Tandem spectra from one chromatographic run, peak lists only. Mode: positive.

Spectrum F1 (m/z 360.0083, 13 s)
97.0282[94]
98.9766[80]
116.9886[64]
127.0369[65]
144.0235[62]
146.0265[56]
149.0288[57]
152.0229[124]
153.0298[91]
158.9978[152]
161.0263[147]
170.0343[69]
170.9964[149]
177.0075[132]
182.0329[621]
182.9951[84]
189.0074[95]
191.0387[999]
195.0189[97]
200.0432[392]
201.0069[269]
203.0249[75]
207.0169[69]
213.0075[101]
219.0171[353]
237.0272[176]
242.0518[75]
243.0175[71]
261.0278[576]
262.0317[75]
263.0592[165]
272.0662[364]
279.0383[489]
281.0667[143]
297.0484[97]
321.0456[247]

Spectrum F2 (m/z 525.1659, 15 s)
97.0293[118]
145.0505[83]
163.0558[102]
174.0433[457]
175.0414[87]
183.0493[719]
184.0734[999]
192.0548[176]
193.0506[156]
203.0410[111]
204.0454[79]
215.0391[77]
245.0516[554]
246.0544[91]
247.0461[162]
255.0687[399]
256.0708[94]
263.0618[610]
264.0747[845]
265.0778[200]
273.0856[244]
287.0627[179]
305.0703[775]
306.0711[163]
307.0710[111]
336.0965[405]
345.1021[347]
347.0779[268]
354.1073[576]
355.1062[187]
365.0948[543]
366.0930[242]
367.0933[111]
381.0785[76]
383.1054[200]
425.1072[195]

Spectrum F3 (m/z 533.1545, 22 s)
182.0323[143]
191.0382[264]
200.0442[215]
261.0273[48]
263.0584[188]
272.0644[301]
279.0398[104]
281.0696[193]
321.0488[122]
332.0899[51]
344.0865[68]
353.0898[395]
362.0964[999]
363.1011[66]

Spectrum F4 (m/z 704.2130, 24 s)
145.0491[50]
163.0602[119]
325.1118[49]
353.0919[41]
362.0963[267]
365.1050[999]
366.1086[63]

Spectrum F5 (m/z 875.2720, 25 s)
353.0917[48]
362.0966[999]
363.0981[59]
533.1519[121]
533.6553[47]

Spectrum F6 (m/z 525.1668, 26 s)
91.0375[103]
97.0267[173]
127.0397[177]
136.0752[208]
145.0499[603]
163.0603[632]
174.0453[306]
182.0329[119]
182.0682[218]
183.0511[746]
184.0460[155]
184.0720[999]
192.0540[379]
204.0509[102]
234.0643[196]
245.0506[274]
246.0531[117]
247.0501[120]
255.0724[356]
257.0487[108]
263.0614[607]
264.0786[511]
265.0724[101]
273.0819[114]
305.0705[666]
306.0720[210]
315.0894[103]
335.0884[142]
336.0970[255]
345.0995[744]
347.0800[433]
354.1081[696]
355.1051[209]
365.0950[355]
383.1142[122]
407.1004[115]

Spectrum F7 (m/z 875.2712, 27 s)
362.0968[999]
363.1003[79]
533.1546[114]

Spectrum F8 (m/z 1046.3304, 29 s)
325.1125[79]
343.1209[85]
362.0965[999]
363.0971[99]
365.1059[168]
533.1537[502]
533.6559[165]
534.1603[67]

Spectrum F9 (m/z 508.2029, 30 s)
120.0810[999]
121.0851[101]
145.0480[60]
149.0593[61]
163.0612[50]
166.0856[722]
167.0900[47]
365.1069[141]

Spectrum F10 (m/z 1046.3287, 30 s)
163.0589[85]
325.1139[87]
343.1245[51]
362.0971[999]
363.0992[78]
365.1044[169]
533.1542[453]
533.6592[170]
534.1558[42]

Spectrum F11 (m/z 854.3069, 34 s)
138.0572[123]
168.0686[113]
186.0744[131]
204.0862[473]
205.0917[63]
365.1033[123]
366.1406[197]
367.1430[82]
511.1616[999]
512.1671[317]
513.2103[83]

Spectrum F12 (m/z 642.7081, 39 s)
182.0264[67]
202.0411[58]
204.0993[44]
242.0620[71]
249.0251[64]
261.0391[53]
262.0298[45]
263.0680[145]
268.0177[42]
272.0673[182]
274.0852[44]
321.0429[101]
332.0830[71]
348.0042[56]
353.0902[69]
353.1089[71]
354.1017[45]
362.0960[999]
363.0981[159]
364.1000[44]
365.1124[61]
483.0841[43]

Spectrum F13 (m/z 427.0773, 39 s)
96.0435[49]
98.9708[70]
126.9691[43]
138.0555[44]
140.9849[45]
156.9481[41]
158.0234[52]
159.0851[55]
161.0118[54]
161.0342[73]
170.9910[45]
175.0440[43]
177.0129[44]
179.0186[66]
189.0107[91]
191.0403[83]
195.0171[80]
196.0192[46]
201.0077[117]
203.0258[66]
214.9647[51]
219.0235[81]
225.9898[43]
237.0242[120]
248.0110[67]
248.0836[53]
261.0276[528]
262.0295[85]
263.0573[50]
272.0614[66]
276.0681[50]
279.0380[999]
280.0475[72]
281.0396[89]
297.0502[88]
354.0941[49]

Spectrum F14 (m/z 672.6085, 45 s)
91.0439[58]
164.0680[51]
170.0308[57]
200.0440[86]
209.0507[57]
220.0408[84]
239.0516[64]
255.0376[59]
261.0334[118]
263.0571[52]
268.9700[78]
272.0645[308]
279.0369[150]
280.9570[59]
281.0713[190]
282.0756[54]
313.0603[67]
321.0517[60]
327.9523[73]
344.0888[53]
350.9333[61]
353.0929[390]
355.0802[51]
362.0952[999]
363.0965[48]
364.0898[92]
365.0725[51]
365.1087[67]
384.0635[70]
399.0273[61]
399.0849[53]
435.0547[58]
440.8371[49]
483.1234[123]
622.0287[196]
642.1009[55]

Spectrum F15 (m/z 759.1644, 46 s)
163.0633[53]
261.0281[124]
279.0399[312]
297.0623[72]
321.0492[496]
322.0528[189]
365.1002[272]
375.0649[82]
391.0328[72]
393.0709[111]
417.0463[287]
419.0076[77]
435.0582[480]
436.0637[110]
437.0625[130]
441.0883[110]
459.6732[81]
472.0225[87]
483.0993[999]
484.0978[175]
487.0941[89]
513.0901[82]
517.0685[81]
573.0885[54]
603.1387[281]
603.2262[72]
604.1508[67]
605.1451[85]
622.0319[111]
704.7175[69]
723.1815[75]

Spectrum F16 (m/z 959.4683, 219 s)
183.1471[257]
189.1206[70]
211.1437[174]
286.1764[999]
287.1812[143]
385.2433[59]
801.3901[43]
858.4083[67]

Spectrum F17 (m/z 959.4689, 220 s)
112.1126[56]
140.0658[67]
143.1137[64]
161.0981[58]
183.1523[278]
188.1418[52]
189.1194[46]
202.0823[57]
211.1438[222]
212.1530[53]
286.1755[999]
287.1770[78]
287.2256[47]
302.1696[51]
325.2114[57]
354.0299[56]
401.0818[56]
402.2440[60]
437.4036[50]
470.1936[66]
480.4209[55]
497.9138[51]
573.4340[49]
620.8406[60]
622.0288[49]
644.0355[49]
710.7982[46]
764.9822[75]
788.3864[77]
827.0262[64]
852.3001[49]
855.9305[58]
858.4175[59]
858.9167[131]
888.1594[54]
924.5966[46]

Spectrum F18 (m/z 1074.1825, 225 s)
183.1481[136]
189.1211[85]
197.1273[57]
204.0818[50]
211.1436[180]
212.1548[71]
274.1801[46]
277.2157[58]
286.1767[999]
287.1769[269]
317.0092[54]
351.1357[51]
366.1371[86]
380.1155[46]
385.2510[102]
444.7014[54]
451.7098[50]
569.2933[51]
572.2662[50]
797.4264[48]
813.3589[46]
831.4375[50]
831.6437[49]
841.3133[65]
846.3832[98]
862.6946[45]
868.7137[47]
894.1097[46]
896.3708[50]
902.7213[49]
903.4515[50]
940.0828[55]
978.7820[83]
979.4567[128]
979.8021[84]
1068.8553[45]

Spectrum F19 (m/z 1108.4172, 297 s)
84.0474[84]
138.0546[76]
183.1502[129]
198.1249[71]
204.0849[82]
211.1479[96]
226.1191[661]
231.1091[76]
240.1001[77]
323.1690[76]
324.1748[82]
327.1648[120]
328.1576[140]
345.1777[999]
346.1821[258]
408.2598[106]
436.2558[372]
437.2504[84]
487.2362[73]
533.2125[84]
535.3259[89]
555.3207[153]
583.8285[128]
596.9695[86]
598.2920[105]
640.3613[107]
697.3578[173]
698.3765[69]
780.4166[167]
781.4364[211]
782.4370[76]
822.1812[71]
893.4726[69]
893.9805[79]
1016.8359[77]
1104.1970[71]

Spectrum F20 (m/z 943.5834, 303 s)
110.0730[218]
115.0883[268]
120.0823[207]
136.0752[217]
169.1342[209]
173.1266[184]
183.1488[373]
197.1242[181]
198.1229[304]
211.1435[666]
212.1461[190]
226.1179[999]
245.1280[173]
268.1666[200]
282.1828[201]
309.1571[144]
323.1718[455]
325.1861[165]
339.2133[143]
344.1991[147]
354.1743[360]
396.2248[220]
436.2556[191]
452.2893[140]
453.2440[255]
483.2825[143]
505.3148[171]
507.2195[214]
529.2838[141]
533.3060[147]
596.3707[187]
598.3013[173]
624.3663[150]
640.3793[197]
729.4059[146]
862.4809[181]

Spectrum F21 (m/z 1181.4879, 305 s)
138.0525[95]
183.1473[231]
198.1238[92]
211.1458[364]
212.1449[89]
226.1177[999]
227.1196[189]
309.1530[139]
322.1791[119]
323.1716[270]
327.1744[156]
339.2095[93]
340.2016[90]
341.1768[414]
342.1831[183]
354.1795[91]
436.2562[413]
440.2476[155]
452.2863[91]
470.2448[141]
511.2873[254]
534.3525[90]
598.3021[203]
624.3806[144]
697.3651[96]
699.3690[91]
744.4337[99]
834.5157[96]
875.4943[91]
905.4741[154]
922.4946[104]
947.5496[97]
1050.5850[126]
1059.6193[172]
1060.6091[124]
1130.6000[109]

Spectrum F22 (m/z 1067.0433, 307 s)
101.0718[167]
129.1009[212]
183.1504[662]
184.1513[150]
211.1449[637]
226.1180[999]
298.1758[195]
309.1576[145]
323.1699[438]
325.1954[147]
327.1672[200]
354.1727[150]
421.2839[148]
426.2355[235]
436.2502[261]
440.2536[186]
444.2328[147]
453.2460[158]
464.2196[172]
470.2469[311]
484.7863[176]
507.2184[331]
511.2874[154]
552.3190[149]
598.3002[245]
624.3778[297]
640.3799[421]
640.8846[182]
662.4278[156]
697.3668[170]
711.3986[148]
753.4466[348]
862.4831[154]
955.5446[194]
1016.3378[161]
1059.6188[254]

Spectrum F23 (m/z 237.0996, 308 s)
98.9838[35]
121.0278[30]
137.0110[27]
173.0299[30]
178.1212[150]
183.0697[165]
201.0803[147]
219.0912[179]
237.1012[999]

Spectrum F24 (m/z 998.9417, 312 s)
169.1364[157]
183.1470[347]
197.1257[137]
198.1240[277]
205.1187[125]
211.1441[413]
212.1460[175]
217.1311[129]
226.1187[999]
268.1298[320]
286.1384[161]
323.1722[252]
327.1664[160]
339.2038[131]
354.1758[308]
356.1931[132]
363.1993[130]
371.2295[111]
381.2215[178]
399.2297[206]
426.2346[128]
436.2569[270]
437.2568[114]
448.2296[165]
453.2444[346]
464.2257[126]
507.2183[146]
511.2851[190]
529.2984[140]
599.3022[135]
624.3755[307]
697.3745[192]
721.4304[114]
862.4859[136]
905.4769[118]
947.5408[117]

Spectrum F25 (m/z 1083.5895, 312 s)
136.0734[150]
169.1352[187]
183.1478[234]
198.1216[268]
211.1432[522]
226.1187[999]
226.1512[152]
227.1188[177]
230.1140[200]
243.1466[172]
245.1279[179]
268.1282[329]
286.1360[345]
323.1714[395]
327.1706[234]
339.2003[200]
354.1789[167]
381.2135[362]
396.2208[156]
399.2233[374]
408.2245[147]
408.2592[169]
415.2597[145]
436.2556[345]
453.2480[242]
470.2399[155]
507.2243[208]
511.2862[141]
533.3170[169]
572.3105[155]
598.3039[273]
624.3666[204]
625.3666[249]
663.4070[141]
682.8814[146]
1059.6177[263]

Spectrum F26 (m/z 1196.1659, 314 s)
169.1343[155]
183.1483[175]
197.1246[132]
200.1389[132]
205.1205[195]
211.1453[373]
226.1201[999]
226.1509[186]
258.1411[162]
268.1324[306]
286.1403[312]
323.1688[406]
342.1848[175]
354.1802[182]
381.2147[353]
399.2216[374]
400.2234[144]
422.2331[165]
426.2297[156]
436.2523[415]
437.2593[190]
487.2583[137]
507.2223[196]
512.2914[190]
533.3066[150]
552.3218[145]
598.2924[156]
624.3702[132]
697.3669[178]
729.3964[142]
862.4726[227]
946.5344[160]
1059.6296[238]
1060.6294[170]
1143.6378[171]
1144.6584[207]

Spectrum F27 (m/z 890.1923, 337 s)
101.0716[44]
152.1207[50]
169.1301[134]
194.0898[47]
226.1237[50]
244.0979[49]
245.1266[45]
269.1717[999]
270.1732[126]
303.1493[84]
337.0496[47]
340.1823[54]
347.2094[47]
354.1786[52]
363.0634[46]
388.0941[57]
389.0536[57]
482.9577[51]
512.2977[55]
549.2084[60]
559.3627[46]
608.0740[46]
622.0342[80]
622.3215[47]
638.7810[51]
640.9890[81]
643.4847[50]
644.0101[600]
644.1379[55]
645.0123[68]
650.3337[63]
659.8082[59]
680.0599[55]
712.3753[50]
714.6766[51]
791.4714[47]

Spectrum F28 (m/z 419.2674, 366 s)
211.1001[114]
229.1107[176]
247.1210[613]
248.1231[53]
265.1321[999]
266.1378[106]
283.1419[148]

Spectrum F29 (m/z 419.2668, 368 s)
211.1015[135]
229.1119[144]
247.1221[523]
248.1260[51]
265.1317[999]
266.1397[113]
283.1452[131]

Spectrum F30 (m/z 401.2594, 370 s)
134.9712[101]
154.0571[45]
180.9511[50]
211.1030[141]
227.0946[41]
229.1084[151]
229.1778[44]
236.0354[53]
241.9875[47]
247.1225[307]
249.1576[117]
253.0292[84]
259.1206[48]
264.0855[40]
265.1312[999]
283.1436[70]
291.1587[60]
317.0115[45]
325.1732[76]
327.1880[152]
328.1851[57]
329.9639[45]
399.2930[43]

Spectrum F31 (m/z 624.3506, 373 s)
337.2729[57]
477.9879[61]
540.0046[158]
558.0168[55]
622.0293[999]

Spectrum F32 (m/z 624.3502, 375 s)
477.9907[43]
540.0056[127]
558.0136[44]
622.0285[999]

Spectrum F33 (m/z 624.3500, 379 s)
337.2737[78]
477.9885[56]
540.0063[145]
558.0157[53]
622.0279[999]

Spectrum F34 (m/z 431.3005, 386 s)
95.0866[95]
112.0266[222]
121.0315[60]
123.1157[77]
131.0010[339]
149.0117[371]
167.0222[557]
183.1728[77]
185.0351[107]
203.1107[407]
212.1177[114]
223.0485[999]
224.0520[49]
225.0567[60]
239.1278[97]
241.0595[66]
257.1401[199]
257.2104[87]
258.1439[48]
275.1523[856]
276.1543[123]
293.1639[410]
294.1923[268]
294.6946[106]
295.1962[57]
313.1699[52]
331.1774[730]
332.1835[150]
349.1890[715]
350.1942[126]

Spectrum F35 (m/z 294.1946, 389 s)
85.0707[55]
91.1037[44]
93.0673[42]
95.0883[71]
98.9740[48]
112.0323[57]
131.0014[263]
133.0997[49]
145.1050[52]
146.9949[45]
149.0119[347]
167.0214[479]
170.9933[43]
171.0235[48]
179.0731[41]
185.0283[42]
219.1674[41]
223.0512[209]
224.0576[44]
225.0593[49]
236.0873[47]
239.1333[229]
240.1340[57]
257.1401[371]
257.2130[85]
258.1493[66]
273.1389[45]
275.1506[999]
276.1606[152]
280.1529[45]
288.9030[46]
289.0255[43]

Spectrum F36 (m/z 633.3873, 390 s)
112.9921[41]
182.9546[64]
214.0969[43]
220.9353[49]
239.1319[247]
257.1416[300]
258.1404[43]
275.1538[999]
276.1572[71]
293.1605[453]
294.1646[77]
311.1744[100]
313.1706[234]
322.1684[60]
331.1778[391]
340.1518[42]
349.1843[52]
349.2086[56]
350.1907[46]
359.1744[371]
360.1801[93]
377.1823[401]
378.1832[67]
381.1715[40]
390.1852[40]
404.2449[41]
490.1351[40]
513.3395[55]
514.3392[61]
531.3963[49]
622.0750[54]

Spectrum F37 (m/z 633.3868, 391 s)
146.9846[59]
149.0066[63]
178.0212[58]
237.1232[60]
239.1299[142]
257.1418[356]
275.1526[999]
276.1592[150]
293.1626[735]
305.1543[64]
311.1780[160]
313.1696[307]
317.1981[73]
318.0752[94]
325.1819[61]
331.1784[290]
332.1885[132]
347.1949[57]
349.1877[166]
352.4355[59]
359.1748[500]
360.1765[159]
365.1335[76]
373.1848[57]
377.1883[397]
377.2519[68]
378.1835[124]
382.1380[63]
383.2141[57]
401.0665[61]
448.2171[84]
450.7807[69]
452.1905[58]
513.3404[86]
531.3568[104]
622.0180[77]

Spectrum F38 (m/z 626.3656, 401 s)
93.0743[40]
107.0871[58]
136.0776[87]
154.0848[258]
155.0879[58]
172.0959[41]
190.1103[53]
234.0533[171]
290.9347[67]
339.2884[673]
340.2913[160]
413.9771[56]
414.9759[43]
456.9959[71]
478.0013[46]
541.0109[92]
554.3183[107]
559.0208[42]
572.3353[223]
573.3475[54]
622.0277[87]
623.0336[999]
624.0322[322]

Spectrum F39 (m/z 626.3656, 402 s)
154.0833[62]
234.0575[75]
323.2195[83]
331.9501[57]
339.2867[291]
340.2909[65]
541.0176[97]
542.0054[55]
554.3201[56]
559.0164[41]
572.3348[114]
573.3381[44]
622.0294[75]
623.0322[999]
624.0322[319]

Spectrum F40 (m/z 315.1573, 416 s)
149.0623[65]
239.1305[144]
257.1424[155]
275.1525[999]
276.1531[79]
277.1866[56]
293.1627[305]

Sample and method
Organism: Homo sapiens
Acquired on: maXis
This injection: extract: methanol-water (4:1); material: breast milk; clinical group: healthy; method: positive ESI, C18 RP-UPLC, maXis Impact, 10 uL injection
